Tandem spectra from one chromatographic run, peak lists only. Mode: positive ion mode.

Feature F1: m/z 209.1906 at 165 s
105.070	418
106.070	612
146.010	403
149.060	596
151.049	387
167.104	403
168.961	410
183.131	418
188.999	442
189.051	457
189.110	999
189.925	596
191.106	472
207.099	511

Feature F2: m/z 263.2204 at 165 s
175.023	48
185.115	999
186.119	59
200.035	56
207.118	55
211.063	52
219.200	57
220.101	134
220.138	55
221.164	67
225.084	56
247.092	51
261.131	158
261.163	53

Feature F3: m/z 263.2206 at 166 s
97.997	47
131.102	52
147.089	55
173.084	57
183.042	53
185.114	999
196.960	47
203.100	54
205.119	73
219.094	77
220.102	89
235.062	58
246.120	48
261.123	114

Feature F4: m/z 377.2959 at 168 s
111.041	84
181.018	96
185.114	999
186.117	102
191.147	81
194.110	83
226.026	81
235.132	86
267.123	83
280.159	93
304.141	93
326.137	107
375.200	160
375.250	117

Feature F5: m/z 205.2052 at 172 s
131.088	152
135.115	164
137.095	155
147.115	152
158.961	265
160.107	146
162.972	432
171.071	170
172.040	152
178.119	999
180.982	191
189.130	170
190.084	155
190.131	161

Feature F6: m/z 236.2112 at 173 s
135.115	702
149.058	606
151.078	678
159.120	642
161.130	559
163.077	619
167.027	535
171.042	619
176.114	999
193.141	595
196.048	713
218.091	678
219.138	666
234.117	595

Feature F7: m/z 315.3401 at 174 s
133.101	107
155.057	107
163.046	120
177.104	107
197.138	90
223.207	103
233.068	94
236.125	999
237.127	174
254.171	90
295.127	96
297.037	96
299.085	90
313.206	234

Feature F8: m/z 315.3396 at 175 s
133.101	105
144.095	91
153.130	97
155.089	105
167.006	119
167.065	89
205.119	89
236.095	91
236.127	999
237.125	324
238.129	91
255.174	89
299.215	115
313.121	101

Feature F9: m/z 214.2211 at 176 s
97.063	26
109.072	33
140.107	808
141.109	69
143.992	25
144.101	999
145.105	111
153.034	30
156.139	25
167.096	31
168.102	300
169.105	40
191.032	24
192.144	24

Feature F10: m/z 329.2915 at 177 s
149.057	302
169.101	238
173.104	208
214.063	298
221.152	200
230.107	281
257.050	246
262.183	225
265.182	217
279.132	242
289.134	319
303.073	200
327.157	999
327.220	332

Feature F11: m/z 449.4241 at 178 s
109.025	33
133.034	32
179.103	32
208.956	30
211.095	30
236.125	999
237.126	108
254.184	35
265.097	30
295.137	31
314.120	37
355.178	35
440.258	33
447.295	129

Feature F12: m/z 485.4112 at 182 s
109.064	589
117.091	600
148.039	660
167.081	869
173.088	560
180.031	549
193.050	489
207.091	500
213.037	489
236.125	999
333.171	560
361.113	620
363.173	530
379.150	560

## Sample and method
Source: Cyanobacteria
Instrument: maXis
Preparation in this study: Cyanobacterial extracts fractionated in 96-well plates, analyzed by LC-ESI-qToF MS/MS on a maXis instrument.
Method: LC-ESI-qToF MS/MS, maXis
Study: Cyanobacteria
Accession: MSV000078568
